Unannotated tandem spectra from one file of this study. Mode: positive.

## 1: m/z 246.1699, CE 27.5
246.169 (999), 228.158 (70), 214.155 (150), 210.149 (147), 200.164 (121), 182.154 (134), 170.154 (90), 160.133 (27), 146.081 (727), 128.071 (924), 125.096 (82), 116.071 (396), 112.075 (76), 100.076 (149), 98.061 (798), 87.045 (837), 86.097 (20), 86.061 (321), 83.086 (65), 82.065 (61), 76.051 (76), 71.050 (20), 70.066 (91), 69.070 (30), 69.034 (51), 60.045 (412), 56.050 (23), 55.055 (29)

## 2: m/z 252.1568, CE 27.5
252.157 (999), 169.737 (14), 164.034 (11), 158.315 (12), 154.459 (12), 96.411 (10), 71.647 (11)

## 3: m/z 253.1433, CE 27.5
253.141 (518), 235.133 (835), 217.122 (999), 207.138 (207), 199.112 (359), 193.123 (213), 189.128 (458), 175.112 (327), 171.117 (364), 165.128 (302), 163.039 (376), 157.101 (348), 147.117 (538), 139.076 (138), 135.081 (233), 133.101 (211), 127.076 (233), 121.065 (887), 119.086 (202), 109.065 (304), 107.086 (358), 105.070 (201), 99.045 (143), 97.065 (160), 95.086 (91), 93.070 (601), 81.071 (468), 79.055 (239)

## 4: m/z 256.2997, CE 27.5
256.300 (999), 191.972 (5), 150.969 (9), 132.958 (11), 85.102 (5), 71.086 (14), 60.082 (75), 58.066 (5), 57.071 (22)

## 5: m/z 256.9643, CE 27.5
252.201 (251), 192.976 (288), 173.985 (509), 162.035 (372), 155.974 (480), 150.969 (346), 144.024 (999), 139.018 (422), 134.996 (335), 132.959 (382), 128.007 (253), 116.987 (352), 98.976 (330), 58.890 (226)

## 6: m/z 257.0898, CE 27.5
242.059 (20), 239.970 (21), 239.070 (80), 211.075 (46), 183.080 (21), 162.035 (38), 147.044 (444), 144.024 (21), 139.018 (40), 137.023 (999), 123.044 (22), 119.049 (45), 109.101 (24), 107.050 (23), 95.086 (38), 86.097 (35), 56.051 (21)

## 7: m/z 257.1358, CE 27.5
257.136 (999), 156.113 (13), 144.024 (12), 137.023 (20), 109.102 (11), 74.061 (11), 67.055 (16)

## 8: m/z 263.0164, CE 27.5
263.019 (91), 245.050 (45), 221.051 (27), 216.980 (48), 203.040 (227), 198.970 (22), 191.040 (95), 185.030 (56), 173.030 (174), 161.029 (999), 155.019 (87), 143.019 (474), 131.019 (21), 119.019 (106), 102.056 (69), 86.909 (20), 85.029 (42), 81.034 (23), 74.061 (114), 74.024 (23), 56.050 (205)

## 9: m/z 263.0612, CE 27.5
263.060 (229), 221.051 (34), 203.040 (222), 191.040 (136), 185.030 (46), 173.030 (272), 161.030 (999), 155.019 (105), 143.019 (527), 131.019 (74), 119.019 (122), 101.009 (49)

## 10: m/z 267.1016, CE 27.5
262.096 (319), 244.086 (999), 226.075 (230), 207.113 (23), 180.102 (66), 120.081 (119)

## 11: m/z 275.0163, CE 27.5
275.017 (999), 130.981 (176), 113.071 (175), 102.857 (172)

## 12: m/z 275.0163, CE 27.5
169.838 (602), 116.071 (597), 113.060 (621), 109.871 (562), 86.097 (999), 66.040 (430)

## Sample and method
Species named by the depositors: Astragalus membranaceus
Acquired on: Q Exactive
Title: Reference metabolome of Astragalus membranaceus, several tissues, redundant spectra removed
